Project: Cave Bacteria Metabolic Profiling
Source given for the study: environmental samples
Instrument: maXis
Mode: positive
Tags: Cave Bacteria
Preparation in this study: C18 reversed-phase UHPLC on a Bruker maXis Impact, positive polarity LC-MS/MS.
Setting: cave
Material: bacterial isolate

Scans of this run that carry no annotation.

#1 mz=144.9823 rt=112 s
>50% at m/z 117.057 91.055 115.054 143.074.
10-50% at m/z 118.065 116.060 128.061 142.063 127.049 89.039 103.056 140.057.
<10% at m/z 128.048 121.028 92.059 90.050 136.051 143.127 119.070 142.099 85.963 92.009 102.902 77.038 118.964 142.851 103.947 130.047 104.006 115.110 102.083.

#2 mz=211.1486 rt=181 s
>50% at m/z 154.077.
10-50% at m/z 211.149 138.130 183.154 153.069 98.062 155.082 114.093 155.158.
<10% at m/z 120.084 86.100 194.121 137.075 126.082 185.075 139.134 87.104 127.089 97.072 126.130 209.132 195.123 121.088.

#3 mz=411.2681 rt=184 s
>50% at m/z 153.106 215.144 169.137.
10-50% at m/z 298.181 197.133 139.126 181.101 112.114 141.142 154.109.
<10% at m/z 216.146 113.074 299.184 198.137 98.098 195.117 167.122 170.140 140.129 110.074 199.111 182.104 213.128 116.072 255.139 129.105.

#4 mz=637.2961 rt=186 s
>50% at m/z 350.178 217.087.
10-50% at m/z 185.096 253.123 157.101 341.188 351.180 288.124 189.091 244.134 421.215.
<10% at m/z 166.090 171.080 312.125 141.105 169.100 186.099 256.134 218.089 235.113 332.167 341.224 244.170 167.087 120.083 116.073 203.107 270.114 422.218 385.179 454.200 314.177 242.120 342.189 637.298 472.215.

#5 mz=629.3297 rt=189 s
>50% at m/z 415.227 284.130.
10-50% at m/z 155.085 243.139 416.230 187.076 256.136 186.128.
<10% at m/z 285.133 197.131 302.141 261.149 187.112 127.090 318.173 397.215 159.081 132.105 217.123 369.219 244.140 314.177 417.233 300.161.

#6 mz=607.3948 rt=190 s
>50% at m/z 213.129 296.203 197.133.
10-50% at m/z 169.137 395.273 297.206 367.278 214.131.
<10% at m/z 198.135 116.073 396.275 312.198 607.393 170.141 492.328 171.151.

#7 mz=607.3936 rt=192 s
>50% at m/z 213.128 197.133 296.203.
10-50% at m/z 169.137 395.273 297.206 367.276 198.136.
<10% at m/z 214.132 116.073 396.275 286.182 170.140 607.391 183.154 312.197 212.107 268.208 393.258 325.193 211.149 171.151 215.138 492.327 229.159.

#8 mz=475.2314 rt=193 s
>50% at m/z 229.160.
10-50% at m/z 171.080 219.084 230.162.
<10% at m/z 183.153 153.069 159.061 104.056.

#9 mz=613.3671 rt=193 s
>50% at m/z 284.129 613.367.
10-50% at m/z 383.200 397.215 155.085 514.298 369.220 496.285 197.132 256.135 169.138 355.205 285.133 215.144 468.291 254.154 384.203 231.175.
<10% at m/z 187.075 497.288 127.088 229.159 515.298 244.135 86.099 398.217 230.116 243.138 288.125 156.087 300.163 217.125 211.150 129.105 201.126 469.292.

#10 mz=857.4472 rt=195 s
>50% at m/z 643.342 284.130 397.216.
10-50% at m/z 644.345 496.285 369.220 857.449 155.084 611.317 398.218.
<10% at m/z 285.132 230.119 497.288 256.135 710.392 610.331 645.348 709.399 186.127 314.175 468.292 498.230 625.330 370.224 497.245 247.134 229.159 300.162 214.123 243.138 301.157.

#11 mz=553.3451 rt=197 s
>50% at m/z 229.159.
10-50% at m/z 212.108 553.344 325.193 440.258 183.153 309.152 230.163 211.148 343.202.
<10% at m/z 184.112 195.081 167.085 267.139 326.180 308.167 213.110 441.260 226.123 357.219 239.145 264.139 230.117 536.313 423.232 307.180 344.195 184.157.

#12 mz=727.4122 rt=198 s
>50% at m/z 514.297 284.130.
10-50% at m/z 397.216 515.299 369.220 155.085 186.128 285.132.
<10% at m/z 398.217 727.411 256.134 231.175 214.123 300.161 610.329 244.134 415.225 516.302 215.142 314.177 243.139 496.287 497.244 370.224 197.133.

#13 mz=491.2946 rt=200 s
>50% at m/z 229.159 136.078.
10-50% at m/z 235.147 230.160.
<10% at m/z 263.144 183.153 199.111 201.125 102.057 169.138 233.133 137.083 227.106 245.132 116.072 213.126 188.074 211.148 217.130 129.104 110.074 244.134 247.134 120.083.

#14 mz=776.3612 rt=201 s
>50% at m/z 203.107 411.195 340.157.
10-50% at m/z 383.200 136.079 225.128 412.199 574.262 366.173 230.119.
<10% at m/z 197.133 204.109 546.265 341.159 575.264 159.080 384.203 365.187 413.202.

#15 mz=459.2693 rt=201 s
>50% at m/z 263.145 360.199.
10-50% at m/z 169.137 264.147 361.203 197.133 229.160.
<10% at m/z 98.063 197.097 110.074 126.059 201.127 195.116 155.087 229.122 127.089 86.097 183.153 223.161 217.137 129.105 167.120 141.141 198.134 213.123 362.203 166.089 116.073.

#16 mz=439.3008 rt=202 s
>50% at m/z 229.160 326.214.
10-50% at m/z 183.153 230.163 211.149 327.216 98.062.
<10% at m/z 126.059 195.117 86.099 110.074 437.243.

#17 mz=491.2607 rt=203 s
>50% at m/z 245.133 227.107 199.112 344.188 120.083.
10-50% at m/z 229.123 217.138 183.117 491.261 246.137 247.135.
<10% at m/z 229.158 213.128 345.192 374.177 326.178 200.115 183.154 116.074 121.087 228.111 230.125 136.079 263.145 102.057 226.160 155.120 346.187 211.112 218.139 392.190 211.148 129.106 230.162 266.119 158.062.

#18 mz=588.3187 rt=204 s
>50% at m/z 169.139 263.147 197.134 326.179.
10-50% at m/z 166.090 209.098 181.103 588.318 264.150 170.141 183.155.
<10% at m/z 120.084 374.180 211.150 198.135 327.183 110.074 392.192 235.161 227.107 298.184 210.102 229.160 233.133 229.123 261.130 243.138 199.113 167.093 122.074 116.073 308.168 423.235 307.010.

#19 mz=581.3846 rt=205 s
>50% at m/z 169.139 215.146 197.135.
10-50% at m/z 581.384 272.169 155.087 367.245 310.221 385.256 170.142 198.138.
<10% at m/z 216.149 254.157 127.090 226.162 273.171 339.248 230.121 368.247 311.225 229.160 211.150 268.173 386.261.

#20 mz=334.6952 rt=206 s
>50% at m/z 201.130 167.087 156.108.
10-50% at m/z 229.162 195.084 212.109 184.112 86.099 309.154 141.107 125.075 239.147 202.134 183.155 263.147 139.090.
<10% at m/z 110.027 166.092 122.065 310.156 153.072 110.076 138.096 96.085 267.143 168.090 116.075 183.118 157.110 150.061 264.146 98.027 88.042 326.182 196.088 120.087.

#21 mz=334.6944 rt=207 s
>50% at m/z 201.129 156.107 229.161.
10-50% at m/z 167.087 212.109 184.113 125.075 309.152 141.108 239.145 195.083 264.142 96.084 86.100 166.093 183.118.
<10% at m/z 139.090 116.073 263.150 151.092 240.152 183.155 88.044 267.142 201.968 275.025 157.111 138.095 310.155 110.100 122.063 98.028 110.075 110.028 178.058 150.060.

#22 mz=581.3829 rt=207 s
>50% at m/z 169.139 197.135 215.145.
10-50% at m/z 581.382 272.169 129.107 155.086 310.222 367.242 385.258 230.119 216.149 198.137 127.091 170.141 254.156 242.192 226.160 314.180 311.224.
<10% at m/z 229.162 211.151 183.155 244.136 213.131 339.248 110.074 263.150 185.098 136.080 217.090 86.101 200.147 120.084 130.111 169.104.

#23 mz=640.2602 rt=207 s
>50% at m/z 576.260 640.260.
10-50% at m/z 577.262 479.205 380.168 217.138 382.184.
<10% at m/z 427.266 183.154 326.217 229.161 435.212 356.139 315.182 339.139 314.181 578.266 211.151 428.269 413.251 213.130 433.197 218.132 245.137 186.127 212.109 480.207 332.131 110.075 213.093 127.090 423.191 330.208 116.075 197.133 230.123.

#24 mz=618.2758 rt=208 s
>50% at m/z 217.140.
10-50% at m/z 259.082 245.135 167.086 218.142 195.082 475.213.
<10% at m/z 360.200 356.135 263.146 116.074 328.141 503.207 411.212 260.085 246.138.

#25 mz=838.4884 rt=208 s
>50% at m/z 581.380 838.485 169.137 258.116 215.144 197.133 437.214.
10-50% at m/z 624.351 567.327 310.220 326.216 454.241 230.120 409.221 582.382 385.256 367.244 272.167 338.143 820.477 355.169 594.339 240.102 155.085 550.303 821.474 436.228 365.228 244.135 229.160 245.132 539.334 438.217 549.318 625.352 217.134.

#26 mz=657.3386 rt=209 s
>50% at m/z 657.340.
10-50% at m/z 556.288 427.265 595.338.
<10% at m/z 326.217 211.150 183.155 428.268 217.138 613.311 557.292 230.084 229.160 215.146 639.327 244.134 314.179 357.222 596.340 330.215 197.134 201.127 147.081 200.145 169.138 155.087 245.129 302.156 86.099 230.122 213.129 261.129 233.136 399.213 213.092 336.162.

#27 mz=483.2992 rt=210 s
>50% at m/z 215.145.
10-50% at m/z 183.153 211.149 308.204 391.243 216.148.
<10% at m/z 195.117 294.188 126.059 481.272 426.283 409.260 230.119 98.062 86.099 312.199 169.138 184.156 116.074 129.105 212.109 440.261 119.085 185.099 171.115 197.133 167.085 365.227 110.073 167.122 229.159 101.072 212.153 181.101 195.079 337.234.

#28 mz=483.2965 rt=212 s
>50% at m/z 215.143.
10-50% at m/z 183.153 211.147 308.204 409.252 126.058 216.147 391.240 84.047.
<10% at m/z 230.118 195.118 312.196 294.186 481.267 98.064 86.099 167.120 169.138 155.084 426.276 241.160 181.103 167.085 171.118 185.097 421.291 129.106 329.226 199.113 440.261 110.075 116.074 101.073 159.096 213.125 313.158.

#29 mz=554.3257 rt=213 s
>50% at m/z 326.211 229.158.
10-50% at m/z 327.214 200.142 230.160.
<10% at m/z 201.126 263.142 360.195 195.115 229.120 126.057.

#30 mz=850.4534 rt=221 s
>50% at m/z 257.131 850.454 230.116 621.344.
10-50% at m/z 201.141 411.206 593.355 349.226 622.344 229.142 213.124 183.151 212.106 258.137 360.192 314.169 213.090 215.141 244.129 211.146 377.222 594.351 116.073 341.187.
<10% at m/z 524.289 202.146 326.211 496.293 833.429 412.210 263.144 606.324 132.083 231.116 804.409 120.084.

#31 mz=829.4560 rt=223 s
>50% at m/z 829.457 486.276 245.130 217.135 358.216.
10-50% at m/z 344.185 375.244 454.236 487.283 246.137 314.174 230.116 458.278 359.219 229.158 227.106 213.126 472.246 247.131 455.227 583.327 129.103 120.083 215.142 459.282 244.132 261.159.
<10% at m/z 338.136 316.188 208.112 183.151 245.169 211.146 233.166 212.105 218.141.

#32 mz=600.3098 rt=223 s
>50% at m/z 201.141 257.132 229.136 132.083.
10-50% at m/z 356.185 202.144 600.307 258.135.
<10% at m/z 230.139 211.147 503.255 183.152 277.132 239.107 483.230 247.159 133.086 213.126 259.134 110.074 277.168 484.236 340.139 215.143 326.208 354.185 169.135 197.129 249.138.

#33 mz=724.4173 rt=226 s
>50% at m/z 480.290 365.226 337.230.
10-50% at m/z 724.417 183.153 481.293 155.084 366.228 252.139 245.133 609.352 211.148 217.138 338.233.
<10% at m/z 240.175 268.170 627.363 399.211 610.354 326.214 581.355 512.295 184.156 230.118 383.236 229.159 246.136 253.142 484.304 482.298 116.073 285.150.

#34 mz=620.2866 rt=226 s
>50% at m/z 217.138 245.133.
10-50% at m/z 360.198 263.145 233.101 211.149 185.096 183.153 180.079 261.096 116.073 197.133 167.084 218.143 229.159 326.213 213.128 246.136.
<10% at m/z 169.137 120.082 340.136 181.076 361.199 244.135 215.142 335.145 264.146 265.136 237.135 294.166 540.017 324.232 505.221 110.072 487.202 477.225.

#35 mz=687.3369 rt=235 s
>50% at m/z 229.156.
10-50% at m/z 217.083 212.104 534.222 167.082 440.252 230.159.
<10% at m/z 309.146 185.093 189.088 288.121 183.150 120.081 184.110 314.150 647.305 171.077 535.225 516.212 326.172 195.076 343.198 605.259 419.194 441.253.

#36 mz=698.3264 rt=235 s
>50% at m/z 229.156 217.082.
10-50% at m/z 230.159 189.088 185.094 462.233 554.765 212.103 244.128 227.103 183.149 211.145 230.114 288.121 215.140 120.082 171.078 575.319 440.250 197.129 116.072 167.085.
<10% at m/z 555.266 590.290 217.133 365.179 190.093 245.129 326.212 136.076 373.157 366.188 199.072 129.068 129.102 233.128.

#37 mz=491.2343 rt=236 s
>50% at m/z 213.125.
10-50% at m/z 116.071 251.122 214.127 206.100 120.081.
<10% at m/z 130.066 217.132 132.079 245.128 183.151 252.126 195.042 104.054 169.132 197.134 169.097 110.071 215.138 101.071 226.118 229.096 84.082 227.105 86.096.

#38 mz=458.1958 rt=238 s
>50% at m/z 229.155.
10-50% at m/z 230.158 202.054 263.141.
<10% at m/z 116.072 360.192 201.125 169.135 129.103 183.150 110.072 197.132 86.096 154.054 120.080 195.111 264.146 147.114 211.144 217.130 409.217 98.059 235.123 301.216 213.070 130.086.

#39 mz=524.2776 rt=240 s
>50% at m/z 229.156 169.135 129.103 217.131 116.070 213.089 314.168.
10-50% at m/z 213.123 86.097 183.148 229.122 254.101 155.081 157.133 235.120 166.125 215.139 198.131 244.132 364.184 209.128 183.094 133.063 157.080 226.150 245.130 263.137 218.078 218.134 226.122 244.110 241.084 110.072 452.214 431.727 271.114.

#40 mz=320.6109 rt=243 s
>50% at m/z 274.099 251.095 172.028 104.053.
10-50% at m/z 116.070 260.102 154.019 167.083 203.072 265.097 275.116 189.058 171.043 178.136 124.006 285.059 228.101 284.079 190.042 285.094 140.001 120.050 233.099 301.087 126.023 156.035 158.016 249.080 194.067 153.069 268.093 281.026 302.086 151.122 194.042 200.108.
